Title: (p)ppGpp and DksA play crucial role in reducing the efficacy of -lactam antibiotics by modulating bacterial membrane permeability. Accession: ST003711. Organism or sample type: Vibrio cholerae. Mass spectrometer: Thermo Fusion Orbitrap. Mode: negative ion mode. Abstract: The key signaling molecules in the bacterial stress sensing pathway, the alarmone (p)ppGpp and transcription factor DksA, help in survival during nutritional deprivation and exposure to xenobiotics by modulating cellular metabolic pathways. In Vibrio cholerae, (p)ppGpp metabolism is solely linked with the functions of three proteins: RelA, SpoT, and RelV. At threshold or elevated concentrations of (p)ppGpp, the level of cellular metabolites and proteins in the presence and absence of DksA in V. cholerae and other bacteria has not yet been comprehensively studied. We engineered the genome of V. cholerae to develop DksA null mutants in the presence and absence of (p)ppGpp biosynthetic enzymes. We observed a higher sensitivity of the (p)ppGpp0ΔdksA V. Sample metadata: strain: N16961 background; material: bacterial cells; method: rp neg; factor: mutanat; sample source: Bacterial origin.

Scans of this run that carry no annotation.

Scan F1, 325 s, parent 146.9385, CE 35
strong (>30%): 61.9881

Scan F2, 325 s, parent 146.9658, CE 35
strong (>30%): 61.9881

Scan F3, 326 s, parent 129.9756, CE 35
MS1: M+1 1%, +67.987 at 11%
strong (>30%): 61.9881

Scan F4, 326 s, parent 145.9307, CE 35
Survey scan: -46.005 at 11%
strong (>30%): 61.9880
medium (5-30%): 56.9254 57.0332 82.8993

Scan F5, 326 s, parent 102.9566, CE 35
strong (>30%): 52.7023 54.5316 99.7557

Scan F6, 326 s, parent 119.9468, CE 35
strong (>30%): 61.9881
medium (5-30%): 57.1255 60.4789 60.7159 62.5667 79.2861 116.4659

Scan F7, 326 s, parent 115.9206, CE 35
strong (>30%): 60.4083 63.0754 84.2799 97.9837 99.9252 106.7003 108.6222

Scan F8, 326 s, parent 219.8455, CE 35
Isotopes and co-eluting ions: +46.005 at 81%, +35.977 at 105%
strong (>30%): 68.9546 120.1458 156.0277 189.9390 219.8462

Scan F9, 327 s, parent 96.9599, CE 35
strong (>30%): 78.9587 79.9571 96.9598
medium (5-30%): 58.2133 64.4813

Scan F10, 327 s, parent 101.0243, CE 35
strong (>30%): 55.1142 55.1697 59.5821 59.9941 85.7185 87.0436 96.7205

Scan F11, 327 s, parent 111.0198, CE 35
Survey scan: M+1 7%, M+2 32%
strong (>30%): 54.0070 64.9925 69.9548 96.9219

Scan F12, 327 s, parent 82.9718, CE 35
strong (>30%): 51.5177 53.8167 55.9635 58.5484 62.1495 68.6065 71.2075 74.5790

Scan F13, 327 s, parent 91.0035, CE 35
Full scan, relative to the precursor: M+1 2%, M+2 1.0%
strong (>30%): 51.7832 62.9521 63.2061 68.5035 69.3737 72.4986

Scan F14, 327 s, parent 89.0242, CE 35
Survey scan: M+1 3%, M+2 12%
strong (>30%): 89.0242
medium (5-30%): 51.6357 55.6702 62.0669 79.4775 82.6568

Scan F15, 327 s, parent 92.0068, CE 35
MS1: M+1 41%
strong (>30%): 53.5517 59.5390 70.4848 71.5482 72.1097 80.5916

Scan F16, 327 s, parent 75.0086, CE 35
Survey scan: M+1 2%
strong (>30%): 75.0083
medium (5-30%): 52.8833 57.6576 72.8580

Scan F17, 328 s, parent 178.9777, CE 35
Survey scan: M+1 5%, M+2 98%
strong (>30%): 90.9976 134.9875
medium (5-30%): 91.0986 104.9302 123.8294

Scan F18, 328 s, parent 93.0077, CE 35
strong (>30%): 59.9363 59.9713 86.5100

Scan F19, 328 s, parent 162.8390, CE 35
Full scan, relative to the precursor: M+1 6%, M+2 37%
strong (>30%): 61.9880 81.9818 110.0192 118.9921 148.1266 162.8385
medium (5-30%): 83.0924

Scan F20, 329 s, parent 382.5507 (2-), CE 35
strong (>30%): 78.9587 134.0468
medium (5-30%): 59.8011 63.6404 65.5640 108.5767 124.6061 149.2559 149.9792 149.9992 158.9249 163.9735 213.9831 235.1410 262.5018 315.0225 625.9918 714.1594

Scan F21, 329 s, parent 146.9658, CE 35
strong (>30%): 61.9881

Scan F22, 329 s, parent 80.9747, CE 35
strong (>30%): 60.1864 64.3451 72.6544 75.7798

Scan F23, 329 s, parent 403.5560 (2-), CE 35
strong (>30%): 78.9588 134.0468
medium (5-30%): 53.1718 60.9340 73.8172 79.2917 158.9256 173.5376 173.5609 215.8787 224.6765 243.8798 261.8904 289.8852 307.8945 357.0894 371.3535 765.6635

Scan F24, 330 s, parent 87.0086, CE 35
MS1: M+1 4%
strong (>30%): 50.7204 50.7420 51.4977 53.3964 55.0455 56.8717 62.7742 81.3333

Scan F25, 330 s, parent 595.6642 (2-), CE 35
strong (>30%): 78.9587 595.6633
medium (5-30%): 61.9879 73.8353 74.0531 89.9435 158.9248 173.5430 238.9088 272.9570 323.0282 384.9848 402.9951 442.1935 548.4476 788.3329 1134.5645 1142.2612

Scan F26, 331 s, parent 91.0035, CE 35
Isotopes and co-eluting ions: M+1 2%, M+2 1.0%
strong (>30%): 50.4673 78.9388

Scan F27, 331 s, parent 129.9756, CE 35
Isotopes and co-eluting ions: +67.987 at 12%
strong (>30%): 61.9881

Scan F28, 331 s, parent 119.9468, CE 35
strong (>30%): 61.9881
medium (5-30%): 51.5211 52.1491 54.6374 61.5482 78.7846 99.2859

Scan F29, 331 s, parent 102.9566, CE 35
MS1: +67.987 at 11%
strong (>30%): 55.3814 55.4016 58.8449 68.9982 77.4220 78.2317 82.0112 83.7801 94.3473 96.1803

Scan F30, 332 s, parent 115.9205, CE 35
strong (>30%): 55.1640 58.5457 61.6694 63.0195 64.7698 76.5367 87.6930 88.8102 94.5222 99.9253 108.6314

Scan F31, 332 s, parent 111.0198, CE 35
strong (>30%): 54.1864 55.7851 56.6319 57.6771 63.7736 65.0757 65.2829 80.3946 83.8469 92.6344 103.5182 108.3075 111.0198

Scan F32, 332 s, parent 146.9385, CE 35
strong (>30%): 61.9881

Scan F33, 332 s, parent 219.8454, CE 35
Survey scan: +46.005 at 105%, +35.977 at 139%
strong (>30%): 70.0243 100.0684 149.9815 149.9886 181.9515

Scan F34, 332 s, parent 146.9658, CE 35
strong (>30%): 61.9881

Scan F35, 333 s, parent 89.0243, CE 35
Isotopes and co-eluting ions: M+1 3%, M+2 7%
strong (>30%): 89.0241
medium (5-30%): 50.2780 50.8214 51.2582 58.7212 59.0135 62.2135 63.4371 64.8971 65.3238

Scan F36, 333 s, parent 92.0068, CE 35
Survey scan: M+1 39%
strong (>30%): 50.8119 57.0616 63.3392 72.2257

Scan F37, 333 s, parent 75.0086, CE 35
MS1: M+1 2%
strong (>30%): 75.0084
medium (5-30%): 58.4883 63.0057 63.8358 68.5647

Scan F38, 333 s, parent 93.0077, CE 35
strong (>30%): 54.7639 56.4156 57.4046 58.7184 63.2819 64.9552 68.2592 75.0135 86.5575 86.9491

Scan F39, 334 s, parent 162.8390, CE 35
strong (>30%): 61.9879 118.9923 162.8390

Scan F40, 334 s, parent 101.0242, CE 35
strong (>30%): 60.8996 78.3151 78.8977 97.0020 97.8187

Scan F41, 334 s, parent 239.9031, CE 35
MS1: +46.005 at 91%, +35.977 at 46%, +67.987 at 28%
strong (>30%): 55.0744 75.0276 77.1108 145.0376 184.8642

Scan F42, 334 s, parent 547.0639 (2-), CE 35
strong (>30%): 78.9588 547.0630
medium (5-30%): 128.0351 143.0459 254.0780 272.0886 790.0644 822.0367
weak (<5%): 74.0243 179.0458 210.0876 304.0602 529.9455 614.0049 1015.1675

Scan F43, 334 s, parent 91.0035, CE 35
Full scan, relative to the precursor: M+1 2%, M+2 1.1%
strong (>30%): 52.2124 53.1336 58.7841 80.7450 84.7051

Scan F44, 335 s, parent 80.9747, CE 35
strong (>30%): 57.0623

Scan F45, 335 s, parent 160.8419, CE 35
strong (>30%): 104.9859 132.9807 160.8416
medium (5-30%): 70.0173 80.9813 85.1207 105.0045

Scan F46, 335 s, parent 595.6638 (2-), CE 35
strong (>30%): 78.9587 595.6636
medium (5-30%): 146.9657 158.9247 179.9462 272.9570 289.9783 305.0175 370.9762 384.9840 402.9954 442.1930 526.7120 547.0656 584.9111 585.0860 603.2618 829.7175

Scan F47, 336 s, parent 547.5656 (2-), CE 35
strong (>30%): 78.9588
medium (5-30%): 128.0349 143.0457 210.0880 254.0781 272.0892 547.5646 822.0350 1015.1658
weak (<5%): 74.0242 179.0460 304.0605 614.0062 790.0638

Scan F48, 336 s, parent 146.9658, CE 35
strong (>30%): 61.9881

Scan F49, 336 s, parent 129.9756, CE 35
strong (>30%): 61.9881

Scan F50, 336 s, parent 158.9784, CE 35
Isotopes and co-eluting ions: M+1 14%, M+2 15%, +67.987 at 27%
strong (>30%): 102.9884 130.9834
medium (5-30%): 68.9954 86.9933 89.9769 90.0916 101.0152 113.1022 125.0281 128.9904 132.8727

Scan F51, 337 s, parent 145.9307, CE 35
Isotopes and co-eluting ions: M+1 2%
strong (>30%): 61.9879
medium (5-30%): 55.3230 57.5783 65.1121 67.1900 68.2873 71.3504 88.3399 90.3590 108.2508

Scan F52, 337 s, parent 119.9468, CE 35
strong (>30%): 61.9881
medium (5-30%): 50.3986 52.5740 67.8637 83.2566 89.9576 113.2159 116.9286

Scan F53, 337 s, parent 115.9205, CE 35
strong (>30%): 60.9698 73.0018 90.0412 99.9254 102.0119 113.9635

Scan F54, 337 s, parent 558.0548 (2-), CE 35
strong (>30%): 78.9587 558.0539
medium (5-30%): 50.1617 53.8069 75.3656 75.5762 96.2195 98.5283 133.5446 171.7204 181.5012 187.1368 193.4111 267.3052 371.7873 387.8540 524.2417 670.9094

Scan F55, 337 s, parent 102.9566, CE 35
strong (>30%): 50.8218 61.4936 62.8823 63.3689 71.5547 73.0784 80.1578 81.6055 88.2235

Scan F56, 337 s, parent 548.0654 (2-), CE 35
strong (>30%): 78.9587 548.0649
medium (5-30%): 66.7317 70.0803 104.1443 118.7079 128.0349 173.5539 278.4604 353.7327 353.7570 522.3956 617.2465 707.6140 774.2983 806.5880 1001.0278 1016.1703

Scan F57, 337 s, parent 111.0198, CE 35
strong (>30%): 50.1364 54.2895 58.0167 60.2762 60.8058 61.4141 62.8423 67.7420 68.5506 68.6254 70.1077 73.7258 79.1995 82.1522 83.4281 91.2364 106.3915

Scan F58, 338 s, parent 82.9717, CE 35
strong (>30%): 57.2787 68.5119 74.0183

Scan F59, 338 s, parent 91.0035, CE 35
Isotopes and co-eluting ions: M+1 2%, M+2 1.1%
strong (>30%): 75.6923

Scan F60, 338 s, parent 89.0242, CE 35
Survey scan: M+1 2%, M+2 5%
strong (>30%): 89.0241
medium (5-30%): 52.0754 62.0104 62.9477
